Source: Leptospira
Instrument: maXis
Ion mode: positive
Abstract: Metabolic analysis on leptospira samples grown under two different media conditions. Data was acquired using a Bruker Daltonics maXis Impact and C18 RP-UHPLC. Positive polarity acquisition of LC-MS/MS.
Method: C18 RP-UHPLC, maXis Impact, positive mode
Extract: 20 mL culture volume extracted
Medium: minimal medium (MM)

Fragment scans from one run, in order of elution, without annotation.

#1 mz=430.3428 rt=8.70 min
103.0556 5
120.0843 100
121.0850 8
166.0908 34
256.0116 7
309.2900 13
427.3142 15
427.3515 13
428.3430 6

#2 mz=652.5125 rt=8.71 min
89.0614 2
133.0906 5
177.1169 3
309.2873 100
310.2902 25
311.2950 3
353.3152 2
635.4863 2

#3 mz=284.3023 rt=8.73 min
88.0793 9
116.1103 6
133.9776 4
190.8764 12
208.8887 27
210.8929 6
213.8953 4
218.8735 4
226.8992 17
231.9051 8
236.8827 18
249.9202 4
254.8986 4
284.3021 100

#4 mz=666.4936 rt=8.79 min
89.0623 3
111.0444 4
133.0902 8
177.1208 3
184.0810 5
283.2717 100
284.2750 24
307.2689 3
309.2896 13
311.3042 7
367.2950 3
411.1913 3
413.1915 9
649.4728 4

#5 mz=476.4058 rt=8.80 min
283.2693 4
309.2879 100
310.2899 26
324.3374 9
437.1233 6

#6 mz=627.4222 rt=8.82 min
161.1421 2
184.0795 3
283.2702 6
309.2863 11
627.4231 100

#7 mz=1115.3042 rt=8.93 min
89.0623 5
133.0907 6
177.1185 4
265.2600 4
283.2698 11
284.2749 3
307.2726 5
309.2879 100
310.2916 21
311.2974 4
353.3178 3
1113.7921 4
1115.2968 2

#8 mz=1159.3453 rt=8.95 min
89.0619 4
133.0900 8
177.1186 3
265.2635 3
283.2721 9
284.2770 3
307.2733 3
309.2885 100
310.2918 23
311.2976 3
353.3152 3
441.3740 2
1157.8177 2
1159.3423 3

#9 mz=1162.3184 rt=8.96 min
89.0626 2
133.0898 5
177.1172 4
265.2623 4
283.2717 13
307.2720 3
309.2889 100
310.2927 24
311.2977 4
1158.8224 2
1159.3459 4
1159.8365 4
1160.3370 4
1162.3203 22

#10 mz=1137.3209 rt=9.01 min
89.0620 4
133.0906 6
177.1168 3
265.2600 3
283.2723 10
307.2729 2
309.2884 100
310.2919 24
311.2943 4
353.3154 3
1135.7905 2
1137.3220 3

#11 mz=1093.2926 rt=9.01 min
89.0619 3
133.0899 9
177.1173 6
265.2626 4
283.2722 17
284.2726 3
307.2732 7
309.2879 100
310.2921 23
311.2992 5
525.3076 3
1091.2725 2
1091.7716 5
1093.2919 3

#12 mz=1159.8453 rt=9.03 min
89.0618 4
133.0903 7
177.1183 3
265.2622 3
283.2724 8
307.2732 3
309.2885 100
310.2919 21
311.2968 3
353.3170 3
1157.8171 2
1158.3236 2
1159.8379 4

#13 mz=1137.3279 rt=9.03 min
87.0477 2
89.0620 3
133.0907 6
177.1187 4
265.2619 2
283.2730 8
284.2739 3
307.2730 4
309.2884 100
310.2914 20
311.2969 3
353.3154 3
1135.8048 2
1137.3253 3

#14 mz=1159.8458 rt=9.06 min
89.0629 3
133.0900 8
177.1181 4
265.2608 3
283.2723 7
307.2736 2
309.2884 100
310.2924 19
311.2964 4
353.3151 4
1157.8264 2
1158.3247 3
1159.8429 4

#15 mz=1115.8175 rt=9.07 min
89.0621 3
133.0907 7
177.1177 3
265.2611 3
283.2725 12
284.2753 2
307.2723 5
309.2892 100
310.2925 22
311.2967 2
1113.7936 4
1114.2847 4
1115.8118 3

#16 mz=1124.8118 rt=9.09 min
89.0627 4
133.0903 11
177.1175 5
265.2632 4
283.2728 47
284.2759 7
307.2752 2
309.2893 100
310.2940 23
311.2970 4
353.3165 4
1122.3429 2
1124.8080 4

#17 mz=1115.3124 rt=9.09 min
89.0628 3
133.0909 9
177.1180 5
265.2604 4
283.2712 13
284.2754 3
307.2719 6
309.2888 100
310.2923 24
311.2982 3
353.3162 3
1112.8177 2
1113.7863 5
1115.3096 4

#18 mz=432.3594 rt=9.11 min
120.0843 100
121.0891 11
158.9705 6
166.0921 51
167.0950 8
184.8925 6
229.0085 5
429.2884 6

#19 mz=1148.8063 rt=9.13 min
89.0616 3
133.0899 8
177.1168 4
265.2619 3
283.2722 42
284.2754 10
307.2737 2
309.2892 100
310.2918 24
311.3007 4
353.3185 3
1146.3345 4
1146.8271 5
1148.8140 23

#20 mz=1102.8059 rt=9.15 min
89.0626 3
133.0899 8
177.1170 6
265.2613 3
281.2558 3
283.2727 46
284.2773 10
307.2736 5
309.2892 100
310.2927 19
311.2996 4
353.3191 2
1101.2979 2
1102.8141 5

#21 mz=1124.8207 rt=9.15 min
89.0625 4
133.0902 9
177.1177 5
265.2614 4
283.2727 47
284.2753 10
307.2710 3
309.2895 100
310.2932 22
311.2979 4
331.1844 2
353.3166 3
1122.3419 2
1124.8242 4

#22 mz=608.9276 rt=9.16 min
87.0468 100
88.0503 10
89.0627 11
117.0965 25
145.0909 12
175.1426 10
203.1334 19
283.2692 15
309.2872 40
310.2937 16
311.3062 87
312.3085 19
417.2570 11
607.4009 13

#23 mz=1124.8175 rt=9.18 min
89.0627 4
133.0907 7
177.1196 5
265.2599 3
283.2727 44
284.2757 9
307.2734 3
309.2893 100
310.2921 23
311.2998 3
353.3134 3
1124.8141 4

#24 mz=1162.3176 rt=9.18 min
89.0632 3
133.0903 8
177.1179 3
265.2614 4
283.2732 12
284.2755 3
309.2891 100
310.2925 23
311.2971 5
353.3162 3
1159.3352 6
1159.8430 5
1160.3455 5
1162.3236 24

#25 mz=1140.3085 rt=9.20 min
89.0626 3
133.0903 7
177.1186 3
265.2620 3
283.2728 15
284.2773 3
309.2891 100
310.2928 24
311.2960 4
353.3177 3
1137.3264 5
1137.8290 5
1138.3284 4
1140.3083 24

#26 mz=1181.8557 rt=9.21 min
89.0621 3
133.0909 6
177.1187 3
265.2608 3
283.2732 10
307.2735 2
309.2891 100
310.2926 21
311.2970 4
353.3157 4
1179.8380 3
1180.3285 3
1181.8488 3

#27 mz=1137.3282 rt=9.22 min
89.0629 3
133.0909 6
177.1192 3
265.2623 3
283.2737 7
307.2745 3
309.2898 100
310.2932 22
311.2990 2
353.3163 2
1135.3513 2
1135.8060 3
1137.3251 3

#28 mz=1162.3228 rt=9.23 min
133.0904 6
177.1183 3
265.2630 3
283.2735 12
309.2898 100
310.2932 24
311.2976 4
353.3182 2
1158.3224 2
1158.8347 3
1159.3457 6
1159.8455 6
1160.3472 5
1162.3239 24

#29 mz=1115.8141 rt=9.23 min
89.0627 3
133.0913 7
177.1187 4
265.2623 4
283.2729 8
307.2735 4
309.2896 100
310.2932 22
311.2989 4
353.3172 3
1113.3351 2
1113.7958 4
1114.2949 4
1115.8081 3

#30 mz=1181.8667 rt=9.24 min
89.0628 3
133.0905 7
177.1182 4
265.2608 3
283.2741 8
307.2744 2
309.2896 100
310.2932 20
311.2987 3
353.3165 3
1179.8400 3
1180.3373 4
1181.8530 3

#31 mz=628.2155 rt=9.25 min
167.0609 10
223.0716 64
224.0731 14
225.0521 32
285.0195 47
286.0205 12
299.0725 58
300.0724 16
355.0827 100
356.0824 37
357.0804 18
359.0417 30
371.1151 20
429.1035 10

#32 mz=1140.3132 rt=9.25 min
133.0903 6
177.1194 2
265.2634 3
283.2734 14
307.2734 3
309.2900 100
310.2937 24
311.2989 4
353.3165 2
1136.8145 3
1137.3229 4
1137.8291 6
1138.3362 5
1140.3097 26

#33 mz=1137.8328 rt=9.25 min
89.0624 2
133.0908 6
177.1187 3
265.2628 3
283.2738 7
307.2734 3
309.2901 100
310.2933 22
311.2990 3
353.3192 3
1135.3477 2
1135.8125 3
1136.3074 3
1137.8319 4

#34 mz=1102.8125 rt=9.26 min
89.0625 4
133.0909 8
177.1179 4
265.2625 3
281.2581 2
283.2736 51
284.2767 10
307.2743 4
309.2900 100
310.2937 20
311.2983 4
353.3163 3
1099.8284 2
1102.8048 4

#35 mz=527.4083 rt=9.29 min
347.1517 6
403.2116 6
459.2850 7
524.3441 6
525.3015 17
525.3932 30
527.4083 100

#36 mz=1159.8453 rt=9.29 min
89.0624 2
133.0908 7
177.1185 3
265.2620 3
283.2730 8
307.2740 2
309.2895 100
310.2932 23
311.2971 3
353.3171 3
1157.8232 2
1158.3257 3
1159.8470 4

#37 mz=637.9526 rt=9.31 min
87.0466 100
115.0803 6
117.0947 17
133.0916 6
145.0918 15
175.1406 15
200.1327 7
203.1352 40
309.2896 47
310.2921 8
399.2468 7

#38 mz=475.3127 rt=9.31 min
175.0229 6
251.0560 84
252.0582 8
307.1202 100
308.1178 14
311.3038 7
363.1854 72
364.1853 19
473.3310 8

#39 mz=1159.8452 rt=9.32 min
89.0623 3
133.0903 6
177.1188 3
265.2613 3
283.2732 7
307.2737 3
309.2896 100
310.2927 21
311.2999 3
353.3174 3
1157.8241 2
1158.3256 3
1159.8448 4

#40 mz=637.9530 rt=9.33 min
87.0475 100
88.0509 4
99.0785 5
117.0964 11
133.0908 6
203.1380 13
261.1808 6
309.2916 34
310.2993 8
311.3042 5
359.2158 5
417.2560 6
617.4448 5
617.9375 6

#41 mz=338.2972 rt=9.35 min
134.1028 27
266.1988 6
267.2072 12
268.2149 4
338.2969 100

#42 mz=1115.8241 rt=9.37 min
89.0628 4
133.0909 7
177.1182 3
265.2628 3
283.2735 11
284.2759 2
307.2746 4
309.2906 100
310.2939 21
311.2985 3
353.3170 2
1113.7930 4
1114.2964 4
1115.8184 3

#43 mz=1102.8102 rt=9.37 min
89.0627 3
133.0912 8
177.1191 5
265.2635 4
281.2572 2
283.2737 51
284.2772 8
307.2749 4
309.2904 100
310.2941 19
311.3001 4
353.3188 2
1100.3307 2
1102.8176 5

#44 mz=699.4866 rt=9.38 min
111.0490 1
133.0924 2
184.0822 5
283.2751 2
309.2919 5
310.2944 2
311.3061 4
312.3119 3
313.3113 2
697.3842 2
699.4899 100

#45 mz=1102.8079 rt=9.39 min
89.0633 3
133.0908 9
177.1189 4
265.2638 3
281.2581 3
283.2736 44
284.2770 9
307.2746 4
309.2903 100
310.2938 22
311.2996 4
353.3191 2
1102.8059 5

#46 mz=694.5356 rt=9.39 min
111.0516 4
177.1225 7
283.1888 3
309.2910 11
310.2892 3
311.3075 100
312.3118 22
313.3151 4
395.3335 8
550.5115 4
551.5301 5
677.5042 4
678.5135 3
691.4824 6

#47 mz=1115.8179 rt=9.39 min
89.0632 2
133.0911 7
177.1191 3
265.2622 4
283.2744 11
284.2775 4
307.2749 5
309.2909 100
310.2943 21
311.2979 3
353.3193 2
1113.7972 3
1114.2997 4
1115.8228 3

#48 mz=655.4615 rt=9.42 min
184.0818 4
283.2750 2
309.2925 7
310.2916 2
311.3057 5
312.3099 3
519.2819 5
653.3542 4
655.4614 100

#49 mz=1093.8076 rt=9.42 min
89.0632 4
133.0916 8
177.1185 4
265.2622 3
283.2743 18
284.2770 4
307.2745 6
309.2906 100
310.2942 24
311.3003 4
1091.7798 5
1092.2839 6
1093.8066 4

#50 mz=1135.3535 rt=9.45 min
89.0627 3
133.0909 6
177.1195 3
265.2626 3
283.2739 12
307.2743 4
309.2904 100
310.2940 22
311.2973 3
353.3185 3

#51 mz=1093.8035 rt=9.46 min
89.0628 3
133.0906 7
177.1191 2
265.2639 4
283.2748 16
284.2784 3
307.2753 6
309.2910 100
310.2946 23
311.2995 4
353.3185 3
1091.7825 4
1092.2876 5
1093.8040 4

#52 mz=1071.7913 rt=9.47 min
89.0633 3
133.0913 9
177.1197 4
265.2638 5
283.2749 14
284.2794 3
307.2743 6
309.2911 100
310.2939 23
311.3006 3
353.3194 2
1069.7704 4
1070.2709 5
1071.7888 3

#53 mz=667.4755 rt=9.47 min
87.0470 100
88.0510 7
99.0841 12
117.0965 22
175.1420 15
203.1351 29
233.1857 8
261.1830 6
309.2903 11
311.3047 7
417.2635 7
475.3019 8
591.3788 6
646.4539 10

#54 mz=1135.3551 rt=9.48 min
89.0632 2
133.0911 5
177.1190 3
265.2632 3
283.2741 11
284.2770 3
307.2744 3
309.2910 100
310.2946 22
311.2990 3
353.3193 3

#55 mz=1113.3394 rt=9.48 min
89.0629 3
133.0917 5
177.1186 3
265.2639 3
283.2744 15
284.2778 3
307.2754 5
309.2907 100
310.2938 22
311.2995 3
353.3195 3

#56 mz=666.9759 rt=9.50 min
87.0474 100
88.0509 6
117.0968 12
157.1261 5
175.1390 10
184.0785 4
203.1369 16
229.1505 5
233.1839 12
417.2614 4
591.3923 6
646.4535 7
646.9559 5
664.4650 6

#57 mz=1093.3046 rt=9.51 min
89.0632 3
133.0912 6
177.1191 4
265.2640 4
283.2744 18
284.2781 3
307.2755 7
309.2912 100
310.2946 21
311.3023 4
353.3179 3
1091.7896 4
1093.3019 4

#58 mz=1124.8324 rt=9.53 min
89.0624 3
133.0912 8
177.1185 4
265.2631 3
283.2747 48
284.2778 9
307.2769 3
309.2912 100
310.2947 20
311.2998 3
353.3208 3
1122.3479 2
1124.8263 5

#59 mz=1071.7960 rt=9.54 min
89.0636 4
133.0910 6
177.1195 3
265.2642 5
283.2747 16
284.2783 3
307.2757 6
309.2908 100
310.2944 21
311.3015 3
1069.7733 4
1070.2717 6
1071.7913 3

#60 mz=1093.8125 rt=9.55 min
89.0626 3
133.0910 5
177.1185 3
265.2625 4
283.2738 15
284.2776 3
307.2735 5
309.2911 100
310.2943 21
311.2988 4
353.3171 2
1091.7826 4
1092.2854 5
1093.8024 4

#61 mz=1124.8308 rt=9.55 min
89.0626 4
133.0905 8
177.1189 4
265.2637 4
283.2740 44
284.2772 9
307.2752 4
309.2904 100
310.2941 20
311.3017 4
353.3180 2
1122.3512 2
1124.8259 5

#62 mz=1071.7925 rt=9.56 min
89.0625 3
133.0907 7
177.1196 4
265.2624 5
283.2737 16
284.2789 3
307.2748 7
309.2905 100
310.2941 22
311.2984 3
1069.7660 4
1070.2740 6
1071.7935 3

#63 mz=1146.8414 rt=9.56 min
89.0629 4
133.0906 9
177.1186 3
265.2635 2
283.2742 48
284.2778 9
307.2745 3
309.2904 100
310.2942 22
311.3002 4
1144.3611 2
1146.8427 5

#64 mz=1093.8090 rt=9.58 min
89.0629 3
133.0915 7
177.1206 3
265.2628 4
283.2745 15
284.2769 3
307.2757 5
309.2907 100
310.2946 22
311.2997 4
353.3176 2
1091.7850 4
1092.2856 5
1093.8013 4

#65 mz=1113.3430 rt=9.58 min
89.0627 3
133.0909 6
177.1191 3
265.2625 4
283.2744 16
284.2784 2
307.2747 5
309.2907 100
310.2940 22
311.3006 3
353.3181 2

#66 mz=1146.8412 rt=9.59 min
89.0628 4
133.0909 8
177.1199 5
265.2631 3
283.2742 46
284.2772 8
307.2751 3
309.2907 100
310.2941 21
311.2994 4
353.3191 3
1144.3617 2
1146.8380 4

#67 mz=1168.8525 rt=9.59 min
89.0630 4
133.0914 10
177.1189 4
265.2630 3
283.2739 50
284.2781 10
309.2906 100
310.2945 20
311.2982 3
353.3188 3
1166.3749 3
1166.8770 2
1168.8538 5

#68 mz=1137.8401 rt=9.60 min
89.0631 3
133.0918 6
177.1196 3
265.2640 4
283.2756 8
307.2763 3
309.2914 100
310.2949 22
311.2999 3
353.3204 3
1136.3232 2
1137.8373 4

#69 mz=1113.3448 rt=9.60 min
89.0634 3
133.0919 6
177.1195 3
265.2635 3
283.2751 15
284.2788 3
307.2750 5
309.2916 100
310.2951 23
311.2992 3
353.3184 2

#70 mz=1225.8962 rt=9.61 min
89.0629 3
133.0918 7
177.1198 3
265.2637 2
283.2750 7
309.2916 100
310.2946 22
311.2989 3
353.3193 3
1223.9053 2
1225.8943 4

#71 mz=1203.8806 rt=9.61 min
89.0630 2
133.0916 7
177.1196 3
265.2634 2
283.2748 9
309.2914 100
310.2950 22
311.3010 3
353.3194 3
1201.8827 2
1202.3571 3
1203.8788 4

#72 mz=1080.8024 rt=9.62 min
89.0629 4
133.0913 8
177.1190 4
265.2644 3
281.2585 3
283.2751 50
284.2790 9
307.2764 4
309.2918 100
310.2947 21
311.3028 4
353.3194 2
1080.8037 5

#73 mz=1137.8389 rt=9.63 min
89.0638 3
133.0916 6
177.1198 3
265.2635 4
283.2753 8
307.2766 3
309.2918 100
310.2953 21
311.2997 3
353.3196 2
1136.3217 3
1137.8357 4

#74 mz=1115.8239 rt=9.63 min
89.0632 2
133.0918 6
177.1194 3
265.2638 3
283.2749 11
284.2797 3
307.2769 5
309.2916 100
310.2950 21
311.3004 3
353.3187 3
1113.8075 3
1114.3009 3
1115.8223 4

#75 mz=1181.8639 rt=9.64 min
89.0634 3
133.0916 7
177.1198 3
265.2639 2
283.2751 9
307.2765 2
309.2917 100
310.2950 21
311.3003 3
353.3199 3
1179.8463 3
1180.3485 3
1181.8661 4

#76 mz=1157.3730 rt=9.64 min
89.0631 3
133.0915 6
177.1191 3
265.2638 3
283.2755 9
284.2784 2
307.2762 3
309.2917 100
310.2950 21
311.3006 3
353.3193 3

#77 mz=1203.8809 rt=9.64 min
89.0630 3
133.0916 6
177.1194 3
265.2634 2
283.2747 9
284.2788 2
309.2917 100
310.2951 21
311.3002 3
353.3196 3
1201.8792 2
1202.3661 3
1203.8776 4

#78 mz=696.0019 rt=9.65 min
81.0365 5
87.0475 100
88.0505 7
117.0952 18
145.0916 9
175.1396 12
200.1300 5
203.1379 24
233.1825 6
261.1807 10
309.2921 24
399.2498 5
675.9841 6
693.6411 7

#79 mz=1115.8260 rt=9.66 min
89.0634 2
133.0919 7
177.1199 3
265.2648 3
283.2757 12
284.2812 2
307.2771 5
309.2924 100
310.2957 21
311.3005 3
353.3194 2
1113.8044 3
1114.3076 4
1115.8237 4

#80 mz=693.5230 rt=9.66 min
87.0481 100
115.0813 7
117.0950 19
175.1425 17
203.1363 38
233.1843 11
261.1840 7
283.2726 7
309.2914 18
533.3491 10
549.5121 7
551.5234 7
690.4765 8
691.4897 19

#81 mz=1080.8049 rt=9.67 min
89.0632 3
133.0920 9
177.1204 5
265.2643 3
281.2600 4
283.2755 49
284.2796 10
307.2757 5
309.2924 100
310.2962 23
311.3026 4
353.3215 3
1080.8035 4

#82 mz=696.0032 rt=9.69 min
87.0483 100
117.0955 17
133.0907 7
145.0928 13
203.1378 27
261.1796 12
283.2755 14
309.2922 28
417.2668 10
475.3129 7
591.4024 7
675.4761 9
675.9783 9
693.6396 16

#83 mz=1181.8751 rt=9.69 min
89.0637 3
133.0919 6
177.1203 3
265.2653 3
283.2763 9
284.2799 2
307.2787 2
309.2933 100
310.2964 21
311.3019 3
353.3215 3
1179.8531 2
1180.3518 3
1181.8707 4

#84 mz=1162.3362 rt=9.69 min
133.0923 6
177.1201 3
265.2648 4
283.2765 13
307.2773 3
309.2930 100
310.2966 24
311.2996 4
353.3203 3
1158.8379 3
1159.3556 6
1159.8577 7
1160.3568 6
1162.3375 21

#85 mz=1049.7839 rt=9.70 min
89.0638 3
133.0925 7
177.1201 5
265.2655 5
283.2758 14
284.2798 3
307.2773 8
309.2928 100
310.2964 22
311.3034 4
1047.7638 4
1048.2617 5
1049.7800 4

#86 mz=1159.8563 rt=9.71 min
89.0636 3
133.0921 6
177.1203 3
265.2652 3
283.2762 8
284.2808 2
307.2770 2
309.2928 100
310.2964 21
311.3021 3
353.3207 3
1157.8496 2
1158.3401 3
1159.8556 4

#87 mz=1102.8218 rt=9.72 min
89.0636 3
133.0926 8
177.1201 4
265.2645 4
281.2596 2
283.2765 47
284.2798 9
307.2773 4
309.2930 100
310.2964 20
311.2997 3
353.3200 3
1102.8221 5

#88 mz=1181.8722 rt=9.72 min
89.0633 2
133.0922 7
177.1210 3
265.2652 3
283.2764 10
284.2791 2
309.2929 100
310.2964 22
311.3018 3
353.3218 3
1179.3936 2
1179.8580 2
1180.3544 3
1181.8698 5

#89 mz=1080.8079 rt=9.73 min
89.0635 3
133.0916 9
177.1210 4
265.2643 4
281.2609 3
283.2766 51
284.2796 8
307.2772 5
309.2931 100
310.2968 22
311.3039 3
353.3218 3
1080.8060 4

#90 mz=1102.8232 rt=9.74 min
89.0636 4
133.0919 8
177.1207 4
265.2650 4
281.2585 2
283.2761 50
284.2796 9
307.2766 4
309.2929 100
310.2960 23
311.3019 3
353.3194 3
1100.3441 2
1102.8197 4

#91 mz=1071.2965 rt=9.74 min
89.0634 3
133.0922 7
177.1200 4
265.2657 4
283.2761 17
284.2791 4
307.2775 6
309.2931 100
310.2962 26
311.3006 4
1069.7800 5
1071.2919 3
